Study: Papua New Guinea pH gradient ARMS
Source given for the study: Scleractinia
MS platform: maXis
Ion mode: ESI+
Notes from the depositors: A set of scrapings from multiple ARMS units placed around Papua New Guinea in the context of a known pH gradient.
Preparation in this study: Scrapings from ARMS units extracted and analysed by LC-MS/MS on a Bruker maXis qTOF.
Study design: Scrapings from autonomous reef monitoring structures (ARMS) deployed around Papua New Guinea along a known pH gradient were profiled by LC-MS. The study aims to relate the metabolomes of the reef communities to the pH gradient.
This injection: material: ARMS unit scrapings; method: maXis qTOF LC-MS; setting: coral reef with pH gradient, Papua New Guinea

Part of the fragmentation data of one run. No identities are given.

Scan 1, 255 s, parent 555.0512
[127.0186  141; 127.0395  119; 130.9615  141; 136.0339  100; 137.0468  518; 142.9612  92; 159.0090  92; 163.0593  208; 164.0679  187; 170.9928  234; 175.0398  120; 190.9825  348; 195.0332  393; 197.0477  300; 198.0480  173; 207.0136  174; 219.0096  183; 226.9961  105; 228.0121  1000; 229.0193  937; 231.0147  243; 235.0260  121; 238.9853  412; 275.0116  155; 295.0304  146; 306.9891  111; 312.0270  96; 435.0309  137]

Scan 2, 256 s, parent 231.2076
[95.9225  72; 98.0627  102; 101.0570  74; 109.1034  91; 117.0722  76; 120.9912  69; 123.0377  69; 132.1290  92; 135.0386  70; 140.1296  75; 145.8094  64; 148.0165  74; 157.1056  73; 161.1449  67; 167.1416  79; 172.1221  65; 182.1558  85; 187.0744  68; 190.0422  70; 194.1964  138; 205.0861  67; 209.1733  70; 209.1950  229; 214.0572  74; 218.1971  110; 222.2008  139; 224.1965  167; 231.2082  1000]

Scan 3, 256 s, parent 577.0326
[131.0879  136; 153.0463  122; 177.0246  132; 227.1685  142; 235.0984  111; 249.9949  1000; 251.0034  186; 251.9913  159; 269.9512  120; 287.0165  120; 291.1141  117; 294.0963  113; 296.9947  171; 300.2025  117; 348.9969  126; 359.1339  115; 365.1252  144; 379.0540  439; 380.0504  155; 380.1298  117; 381.0425  223; 393.0979  117; 411.0707  117; 454.6744  111; 461.4013  200; 464.8861  111; 515.8541  126; 577.0355  821]

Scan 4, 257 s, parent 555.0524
[119.0175  477; 127.0372  302; 128.0471  323; 130.9626  292; 137.0472  461; 144.9798  528; 158.9960  241; 159.0078  267; 161.0253  292; 163.0627  392; 172.9691  218; 182.9563  244; 184.0721  215; 190.9834  518; 195.0308  543; 196.0399  461; 197.0482  420; 207.0137  474; 228.0144  444; 229.0203  1000; 230.0152  218; 231.0157  715; 235.0258  256; 238.9851  787; 239.9876  267; 245.0393  269; 295.0320  405; 323.1132  287]

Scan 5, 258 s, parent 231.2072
[97.9701  157; 105.0733  220; 115.0530  256; 115.0803  205; 117.0691  217; 125.0302  193; 128.0186  250; 131.0036  166; 133.1030  181; 139.0597  220; 141.0380  163; 141.0697  226; 143.0693  313; 144.0986  169; 149.0157  199; 162.0911  160; 169.0716  172; 185.1006  178; 198.0704  166; 202.0111  196; 204.9294  193; 218.2147  253; 222.2010  196; 224.1959  298; 229.0772  196; 229.1675  175; 229.1947  202; 231.2055  1000]

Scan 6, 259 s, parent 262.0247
[119.0854  325; 129.0677  300; 142.1533  300; 149.1007  375; 154.0424  356; 157.0033  362; 169.0353  356; 183.0377  325; 185.0329  425; 185.0572  331; 190.9457  306; 198.0423  431; 203.1006  312; 223.9969  288; 225.9866  331; 236.9480  306; 237.0025  362; 238.9976  419; 240.0430  331; 245.0080  387; 246.0005  525; 246.9932  369; 247.0182  337; 252.0175  337; 254.0088  381; 255.0047  356; 260.0305  1000; 262.0231  900]

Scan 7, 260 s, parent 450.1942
[91.0547  172; 107.9693  172; 124.0397  199; 129.0678  180; 139.0363  188; 160.1208  208; 162.0987  166; 173.0096  183; 197.1221  188; 212.1716  169; 228.1744  186; 239.9784  188; 265.0735  163; 289.1006  260; 292.0997  166; 328.1889  211; 329.2036  341; 334.0909  163; 373.1971  188; 374.1955  1000; 375.1953  213; 388.1903  202; 400.2096  233; 406.2000  197; 423.6703  191; 429.3752  183; 447.2889  260; 450.1941  299]

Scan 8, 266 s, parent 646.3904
[123.0817  133; 163.0348  131; 167.0384  131; 177.1779  154; 183.0645  125; 205.0573  119; 244.1332  152; 297.1447  139; 307.0790  133; 313.1878  127; 315.2268  131; 316.1639  123; 321.9297  125; 341.1292  127; 371.2307  116; 384.2966  123; 397.0530  123; 419.2042  121; 424.0467  116; 448.1409  133; 460.1900  164; 465.1944  150; 477.1473  121; 518.1883  143; 527.3571  121; 532.2540  116; 546.3359  121; 646.3895  1000]

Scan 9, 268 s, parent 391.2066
[105.0752  221; 116.9709  196; 118.0691  169; 121.0632  583; 123.0796  181; 143.0738  193; 144.0985  205; 147.0688  169; 150.1036  181; 157.1105  193; 182.0831  202; 205.9676  196; 213.1060  178; 221.9899  752; 222.9865  175; 223.9903  1000; 229.0770  175; 240.0645  187; 246.1968  181; 247.9262  169; 256.9151  169; 262.1217  221; 274.0274  178; 302.0813  175; 312.2062  178; 327.1789  178; 361.2147  172; 371.1926  193]

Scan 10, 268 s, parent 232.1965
[123.0112  171; 129.0678  214; 139.0245  174; 139.0526  171; 141.0167  224; 141.0592  270; 143.0922  239; 145.0640  183; 147.0133  174; 154.0820  186; 157.0083  193; 157.0856  171; 162.0302  208; 167.0000  174; 169.1000  177; 173.0147  168; 174.9520  261; 182.1718  189; 184.0785  180; 200.0386  211; 206.1931  168; 209.0758  186; 209.1617  248; 209.1919  1000; 210.1865  307; 223.1884  783; 230.0088  171; 230.1773  202]

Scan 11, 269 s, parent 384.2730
[99.0438  1000; 123.0090  156; 125.0992  170; 131.0445  164; 140.0475  175; 140.9860  180; 145.0509  252; 165.1304  159; 167.0257  175; 183.1185  199; 185.0762  175; 188.9708  186; 204.0783  202; 207.0698  186; 227.0424  305; 228.9626  159; 229.1223  257; 230.0450  191; 234.9122  180; 236.9971  175; 259.1017  170; 263.0170  162; 288.0963  159; 291.9975  183; 294.1029  164; 313.0684  172; 325.2028  162; 354.0489  183]

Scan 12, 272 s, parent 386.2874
[93.0748  161; 99.0440  1000; 100.0472  161; 107.9651  153; 117.0527  161; 124.9923  171; 125.0569  140; 125.0991  145; 135.1218  186; 161.0816  156; 165.1636  143; 173.0775  166; 192.8756  191; 196.1563  179; 205.0118  301; 207.0601  166; 212.0845  156; 231.0391  158; 239.0819  156; 251.0665  258; 256.9342  143; 261.1465  148; 264.1199  145; 269.0297  153; 271.0868  322; 294.0619  143; 295.1960  153; 305.1189  194]
